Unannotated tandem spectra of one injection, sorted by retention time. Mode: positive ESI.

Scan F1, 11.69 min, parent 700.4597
98.980 11
104.105 39
124.998 100
184.073 74
264.267 3
503.305 8
504.298 4
685.557 19
698.436 14
700.456 47

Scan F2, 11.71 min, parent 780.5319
104.098 2
124.996 8
184.072 10
341.303 2
354.135 2
384.093 2
393.306 3
433.265 1
476.142 3
489.178 2
489.345 3
496.364 3
508.461 2
508.938 2
514.356 2
528.428 2
614.359 3
620.391 4
646.461 1
721.452 2
725.552 1
738.429 3
761.599 1
761.887 1
765.641 2
776.985 1
778.216 1
779.013 1
780.530 100

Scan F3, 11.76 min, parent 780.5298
93.072 3
104.100 3
124.995 16
183.930 3
184.072 11
306.003 3
320.222 4
335.784 4
338.259 2
342.015 4
369.106 2
369.317 3
410.315 5
418.101 3
424.319 3
439.337 3
489.237 2
493.314 2
494.326 3
496.299 2
511.334 5
512.367 3
515.263 2
523.420 3
579.961 4
635.603 2
639.536 4
648.753 3
676.187 4
709.242 2
727.553 3
731.290 3
736.417 3
768.511 3
776.356 3
780.534 100

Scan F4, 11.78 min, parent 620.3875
100.092 4
109.095 8
117.065 5
125.000 16
172.109 6
175.127 4
184.093 4
230.126 5
262.248 4
281.251 4
282.696 3
311.200 4
350.297 5
407.317 5
408.295 4
424.322 4
454.228 4
470.336 4
477.341 4
479.339 5
481.399 5
484.363 7
506.329 3
532.369 6
537.403 3
559.279 5
560.254 6
561.258 7
584.394 4
601.371 5
603.565 7
616.728 3
616.951 5
617.483 5
618.345 18
620.391 100

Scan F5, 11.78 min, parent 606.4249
111.077 38
265.182 54
279.174 26
279.282 26
291.203 50
293.220 34
307.253 26
309.265 94
311.210 26
313.194 38
313.714 34
314.281 43
331.249 30
339.280 37
350.265 29
355.059 43
360.244 38
425.329 32
435.386 27
436.302 32
451.317 30
454.329 28
465.355 100
466.331 33
470.341 30
506.392 30
533.391 25
542.167 30
544.909 31
562.521 34
578.417 29
586.461 33
586.553 32
589.326 30
591.395 33
604.452 26

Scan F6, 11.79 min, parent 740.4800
95.081 4
98.056 4
103.074 5
104.105 5
121.097 11
162.985 5
185.080 5
309.373 3
314.210 6
333.083 3
338.879 3
343.122 4
365.314 4
380.331 4
423.320 5
447.286 3
452.266 4
454.293 4
473.173 4
482.373 4
561.366 4
563.428 3
592.054 4
600.478 3
601.511 37
602.510 23
603.325 4
656.698 5
682.487 7
683.467 10
686.422 4
707.578 4
708.445 4
727.536 13
738.466 39
740.487 100

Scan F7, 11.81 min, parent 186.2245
127.079 9
128.144 12
130.160 100

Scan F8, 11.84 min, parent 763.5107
101.067 100
102.073 5
102.137 3
566.389 3
625.510 7
627.528 6
704.605 4
748.523 3
760.848 16
761.879 8

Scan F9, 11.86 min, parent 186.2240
89.948 12
121.109 15
128.142 11
130.011 5
130.063 7
130.154 100
130.936 7
131.069 4
131.160 21
132.174 4
186.227 58

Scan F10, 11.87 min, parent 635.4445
89.056 13
99.096 16
116.073 13
117.086 24
256.193 17
262.200 25
272.147 14
284.717 17
290.720 22
313.773 14
319.216 21
339.291 34
341.204 15
360.168 14
376.120 14
377.252 24
393.240 14
395.281 16
396.344 14
410.271 17
435.300 26
453.305 26
470.338 59
478.349 19
485.369 18
493.368 48
494.288 13
494.407 17
507.908 13
510.323 15
512.273 15
528.362 48
529.394 15
542.417 14
619.380 100
620.399 29

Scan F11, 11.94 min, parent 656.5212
104.989 8
117.096 10
121.051 12
133.085 10
143.930 7
199.142 9
203.163 7
265.201 8
278.222 9
283.173 9
284.104 8
313.311 20
327.184 10
331.351 8
353.224 10
359.351 8
415.285 9
417.269 8
438.367 8
459.281 38
460.295 8
470.328 11
507.424 13
509.288 8
519.388 11
533.444 11
551.177 12
588.445 9
595.245 11
595.473 8
620.376 14
621.379 7
639.506 64
640.511 42
641.490 14
656.526 100

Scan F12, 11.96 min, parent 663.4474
97.061 6
119.086 6
284.720 9
291.211 11
309.257 6
327.079 70
328.084 16
331.126 6
349.141 8
383.140 71
395.264 7
439.192 36
440.204 15
453.309 6
465.383 6
466.233 7
470.435 6
475.292 7
493.332 8
495.279 22
526.358 6
527.402 7
528.363 7
529.549 9
551.320 28
552.328 15
605.280 6
607.382 98
608.386 31
609.425 9
644.444 7
645.438 8
648.423 6
660.410 11
661.459 9
663.444 100

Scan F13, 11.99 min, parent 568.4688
119.077 17
123.121 11
133.071 12
155.063 12
177.105 15
199.107 10
271.262 8
296.111 12
299.176 14
300.206 14
313.305 44
314.303 11
316.143 16
327.197 36
338.260 9
351.003 17
357.330 11
358.328 10
364.128 14
371.226 100
399.088 18
399.249 12
409.335 11
421.281 10
431.352 9
467.330 8
503.350 8
507.252 11
531.458 12
535.427 12
536.454 10
548.311 9
551.459 75
552.448 50
553.203 13
566.593 12

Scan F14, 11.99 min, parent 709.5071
327.069 6
383.137 26
384.147 7
439.205 48
440.205 14
495.268 36
496.270 16
551.326 5
607.386 24
608.385 5
663.451 100
664.450 49
665.465 11
707.487 4
709.516 15

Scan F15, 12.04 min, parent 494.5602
91.075 1
130.154 2
143.084 1
146.124 1
267.121 1
270.315 2
283.174 11
284.179 2
285.127 2
293.190 2
298.363 1
299.115 3
301.279 2
302.116 2
303.139 3
327.324 2
345.099 1
346.106 2
354.284 1
359.141 1
361.373 2
363.319 2
369.281 2
378.337 1
411.069 2
412.100 1
412.225 1
414.304 1
419.233 2
421.286 2
436.341 2
450.344 2
457.136 1
457.778 2
492.446 1
494.561 100

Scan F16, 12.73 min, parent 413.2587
251.225 2
301.136 27
302.136 3
303.155 3
372.216 2
395.221 1
407.127 3
410.325 2
411.179 1
411.475 2
413.261 100

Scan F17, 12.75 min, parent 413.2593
301.138 100
302.138 60
303.040 6
371.323 17
398.776 17
411.171 8
411.317 7
411.737 5

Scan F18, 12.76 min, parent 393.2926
121.025 14
149.015 2
230.121 3
281.171 3
393.293 100

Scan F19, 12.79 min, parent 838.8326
139.071 5
158.972 7
229.815 4
294.934 4
362.922 10
414.876 4
430.913 100
431.918 20
432.912 9
566.884 11
567.891 7

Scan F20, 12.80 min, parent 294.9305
62.521 11
107.082 22
158.960 100
174.546 19
261.516 5

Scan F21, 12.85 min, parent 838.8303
294.946 10
362.943 4
430.916 100
431.912 23
432.917 13
566.891 5
645.827 3

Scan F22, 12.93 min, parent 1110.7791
158.962 10
294.944 5
430.912 100
431.919 5
566.889 27
702.867 25
703.853 5
838.840 43
839.845 6
974.824 6

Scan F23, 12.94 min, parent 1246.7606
158.965 7
294.940 6
362.905 3
430.914 100
431.908 5
566.886 3
702.864 34
703.863 6
838.838 20
839.832 5
974.813 48
975.833 8
976.814 4
1110.769 11
1246.769 4

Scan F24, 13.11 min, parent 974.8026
158.961 4
430.912 100
431.913 22
432.921 7
566.890 6
702.859 10

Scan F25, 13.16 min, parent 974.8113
158.960 10
430.910 100
431.913 27
432.915 8
566.885 7
702.874 9
703.857 3

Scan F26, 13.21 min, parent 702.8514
158.965 11
294.938 8
430.914 100
431.913 11

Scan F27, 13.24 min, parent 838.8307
158.971 5
430.913 100
431.917 22
432.915 10
567.891 3

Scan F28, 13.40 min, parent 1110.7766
158.962 10
294.942 3
430.912 100
431.922 5
566.887 39
702.863 24
838.836 46
839.837 8
974.801 5

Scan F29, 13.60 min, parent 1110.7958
158.961 15
294.932 4
430.913 100
431.913 8
566.884 34
567.894 6
702.863 27
838.838 42
839.836 7
974.817 6

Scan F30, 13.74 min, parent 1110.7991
158.961 14
294.939 4
430.913 100
431.919 6
566.888 32
567.888 4
702.865 28
703.858 3
838.836 57
839.842 8
974.814 4

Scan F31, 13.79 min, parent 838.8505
158.965 4
294.948 3
430.911 100
431.915 32
432.914 11
566.895 3

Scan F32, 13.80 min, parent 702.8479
158.964 13
294.936 14
430.912 100
431.910 8

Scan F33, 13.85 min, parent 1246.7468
158.962 11
294.936 8
430.912 100
431.927 6
566.893 4
702.860 33
703.872 3
838.839 22
839.831 5
974.812 54
975.821 7
976.818 3
1110.778 11

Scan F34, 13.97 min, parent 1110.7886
158.965 11
294.938 4
430.912 100
431.918 9
566.888 36
702.864 25
838.840 54
839.847 9
840.841 3
974.811 6

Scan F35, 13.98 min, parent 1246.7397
158.965 8
294.935 7
430.913 100
431.914 9
566.885 3
702.860 28
703.854 6
838.837 24
839.844 3
974.813 44
975.825 5
1110.802 6

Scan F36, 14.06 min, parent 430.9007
158.962 100
159.963 5
160.970 3
176.986 4
294.931 11
429.312 10

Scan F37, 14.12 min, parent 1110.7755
158.964 10
294.938 8
430.913 100
431.920 8
566.884 33
702.864 26
703.861 3
838.837 47
839.829 8
974.797 3

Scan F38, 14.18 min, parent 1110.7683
158.964 12
294.936 4
430.912 100
431.920 5
566.884 33
567.893 4
702.869 22
703.857 3
838.836 45
839.837 6
840.843 3
974.815 4

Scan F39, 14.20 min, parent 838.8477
158.961 4
294.935 4
430.913 100
431.917 38
432.927 5
566.886 12
567.872 4

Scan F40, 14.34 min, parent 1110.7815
158.969 9
430.913 100
431.919 8
566.887 30
567.894 4
702.862 21
838.836 50
839.832 7
974.805 5

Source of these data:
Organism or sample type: Homo sapiens
Mass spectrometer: micrOTOF-Q II
Study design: Metabolomics and lipidomics of cells infected with SARS-CoV-2 to find biomarkers of the inflammatory condition.
Method: HPLC-MS, micrOTOF-Q II
Data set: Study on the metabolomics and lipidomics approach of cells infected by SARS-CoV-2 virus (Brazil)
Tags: mass spectrometry, metabolomics, lipidomics, SARS-CoV-2
